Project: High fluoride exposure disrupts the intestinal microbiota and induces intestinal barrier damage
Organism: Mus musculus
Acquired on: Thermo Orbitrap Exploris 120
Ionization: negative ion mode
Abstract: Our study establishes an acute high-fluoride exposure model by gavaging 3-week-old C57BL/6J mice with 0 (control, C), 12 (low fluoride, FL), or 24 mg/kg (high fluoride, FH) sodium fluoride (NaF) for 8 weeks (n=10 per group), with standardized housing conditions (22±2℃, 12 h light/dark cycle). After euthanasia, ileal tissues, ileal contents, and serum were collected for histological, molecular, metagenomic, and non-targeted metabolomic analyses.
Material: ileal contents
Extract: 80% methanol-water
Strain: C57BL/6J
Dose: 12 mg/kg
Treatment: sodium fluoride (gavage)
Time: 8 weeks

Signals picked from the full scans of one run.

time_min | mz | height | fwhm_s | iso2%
7.47 | 101.9335 | 2.6e6 | 3 | -
7.47 | 462.7078 | 8.7e5 | 4 | 54
7.47 | 748.0843 | 8.0e5 | 6 | -
7.47 | 161.9132 | 6.4e5 | 3 | -
7.47 | 221.0851 | 4.7e5 | 4 | -
7.47 | 357.7805 | 3.8e5 | 3 | -
7.47 | 197.8562 | 3.6e5 | 3 | -
7.48 | 416.7027 | 2.5e6 | 3 | 23
7.48 | 246.8633 | 1.8e6 | 6 | -
7.48 | 314.7830 | 1.5e6 | 3 | -
7.48 | 288.8581 | 1.2e6 | 6 | -
7.48 | 244.8480 | 1.1e6 | 3 | -
7.48 | 434.7134 | 7.5e5 | 4 | -
7.48 | 279.6137 | 7.3e5 | 9 | -
7.48 | 198.8639 | 6.0e5 | 3 | -
7.48 | 235.8273 | 6.0e5 | 3 | -
7.48 | 135.8945 | 5.4e5 | 5 | -
7.48 | 396.5409 | 5.2e5 | 4 | -
7.48 | 227.9000 | 4.6e5 | 3 | -
7.48 | 361.7750 | 4.3e5 | 2 | -
7.48 | 202.8570 | 3.7e5 | 2 | -
7.48 | 261.8503 | 2.8e6 | 6 | -
7.48 | 217.8535 | 2.7e6 | 3 | -
7.48 | 234.8193 | 2.5e6 | 3 | -
7.48 | 201.8586 | 1.4e6 | 2 | -
7.48 | 257.8559 | 1.2e6 | 6 | 32
7.48 | 214.8588 | 1.2e6 | 3 | -
7.48 | 236.8165 | 1.0e6 | 3 | -
7.48 | 306.7490 | 8.1e5 | 3 | 49
7.48 | 299.7755 | 7.8e5 | 3 | -
7.48 | 414.7079 | 5.8e5 | 2 | -
7.48 | 235.8195 | 5.8e5 | 2 | -
7.48 | 287.7751 | 5.3e5 | 3 | -
7.48 | 488.6328 | 5.3e5 | 3 | 44
7.48 | 433.7051 | 5.3e5 | 4 | -
7.48 | 341.7179 | 4.9e5 | 2 | -
7.48 | 256.8456 | 4.4e5 | 4 | -
7.48 | 262.8502 | 4.3e5 | 6 | -
7.48 | 614.2083 | 4.2e5 | 4 | -
7.48 | 282.8213 | 3.9e5 | 5 | -
7.48 | 338.5811 | 3.7e5 | 3 | -
7.48 | 588.5585 | 3.7e5 | 2 | 43
7.48 | 562.6337 | 3.6e5 | 2 | -
7.49 | 515.2867 | 1.4e6 | 6 | -
7.49 | 136.8913 | 1.3e6 | 5 | -
7.49 | 253.7933 | 7.4e5 | 3 | -
7.49 | 255.7905 | 5.7e5 | 2 | -
7.49 | 219.8323 | 4.7e5 | 3 | -
7.49 | 390.7778 | 3.9e5 | 3 | -
7.49 | 749.0864 | 3.7e5 | 6 | -
7.49 | 197.8075 | 1.5e6 | 2 | -
7.49 | 199.8045 | 6.5e5 | 3 | -
7.49 | 295.7357 | 5.3e5 | 1 | -
7.49 | 155.8652 | 4.5e5 | 4 | -
7.49 | 297.7324 | 4.5e5 | 2 | -
7.49 | 261.7746 | 4.0e5 | 3 | -
7.50 | 163.8969 | 2.3e6 | 8 | -
7.50 | 195.8104 | 1.1e6 | 2 | -
7.50 | 305.1240 | 9.4e5 | 12 | -
7.50 | 362.7827 | 6.3e5 | 6 | -
7.50 | 153.8682 | 6.2e5 | 5 | -
7.50 | 236.8343 | 4.3e5 | 5 | -
7.50 | 119.9072 | 1.3e6 | 7 | -
7.50 | 287.6111 | 1.2e6 | 6 | -
7.50 | 317.6400 | 9.0e5 | 9 | -
7.50 | 315.6241 | 6.2e5 | 12 | -
7.51 | 290.1186 | 3.8e5 | 8 | -
7.51 | 165.8940 | 7.7e5 | 7 | -
7.52 | 121.9043 | 4.2e5 | 8 | -
7.52 | 407.7800 | 7.3e5 | 8 | -
7.52 | 289.6161 | 6.1e5 | 9 | -
7.52 | 379.7851 | 3.6e5 | 7 | -
7.53 | 289.1205 | 2.6e6 | 10 | -
7.53 | 215.0015 | 1.1e6 | 4 | -
7.53 | 592.2246 | 8.3e5 | 5 | -
7.53 | 304.6136 | 3.7e5 | 3 | -
7.54 | 199.9962 | 9.8e5 | 3 | -
7.54 | 208.9913 | 8.6e5 | 5 | -
7.54 | 693.1558 | 6.4e5 | 6 | -
7.54 | 369.0771 | 5.9e5 | 4 | -
7.54 | 369.5806 | 5.4e5 | 6 | -
7.54 | 213.9755 | 5.2e5 | 3 | -
7.54 | 317.1336 | 3.9e5 | 13 | -
7.54 | 694.1646 | 2.8e6 | 7 | 30
7.54 | 286.6032 | 1.1e6 | 8 | -
7.54 | 416.9944 | 7.7e5 | 4 | -
7.54 | 639.2979 | 7.4e5 | 5 | -
7.54 | 656.7133 | 5.9e5 | 11 | -
7.55 | 616.2223 | 6.9e5 | 5 | -
7.55 | 434.0211 | 6.7e5 | 4 | -
7.55 | 578.2454 | 5.3e5 | 10 | -
7.55 | 334.8626 | 4.8e5 | 13 | -
7.55 | 462.0524 | 9.1e5 | 4 | -
7.56 | 482.7882 | 5.7e5 | 9 | -
7.56 | 102.9485 | 8.5e5 | 16 | -
7.56 | 511.7913 | 7.0e5 | 8 | -
7.56 | 188.9327 | 6.4e5 | 15 | -
7.57 | 453.7854 | 5.1e5 | 16 | -
7.57 | 308.8639 | 5.5e5 | 11 | -
7.58 | 326.8291 | 7.1e5 | 12 | -
7.59 | 348.8583 | 4.0e5 | 11 | -
7.60 | 75.0086 | 1.0e6 | 14 | -
7.60 | 180.8992 | 9.0e5 | 16 | -
7.60 | 206.9723 | 6.5e5 | 15 | -
7.60 | 136.9095 | 3.7e5 | 18 | -
7.62 | 132.8676 | 5.8e5 | 8 | -
7.62 | 134.8648 | 4.9e5 | 7 | -
7.65 | 187.8607 | 4.4e5 | 8 | -
7.65 | 146.9383 | 3.0e6 | 9 | -
7.65 | 75.0086 | 1.1e6 | 2 | -
7.69 | 75.0086 | 1.1e6 | 3 | -
7.76 | 89.0242 | 2.2e6 | 20 | -
7.79 | 75.0086 | 1.2e6 | 4 | -
7.83 | 75.0086 | 1.1e6 | 4 | -
7.85 | 101.0242 | 9.9e5 | 25 | -
7.86 | 89.0242 | 2.6e6 | 2 | -
7.87 | 75.0086 | 1.2e6 | 2 | -
7.90 | 89.0242 | 2.5e6 | 2 | -
7.91 | 75.0086 | 1.2e6 | 2 | -
7.94 | 75.0086 | 1.2e6 | 1 | -
7.95 | 89.0242 | 2.7e6 | 2 | -
7.98 | 75.0086 | 1.2e6 | 3 | -
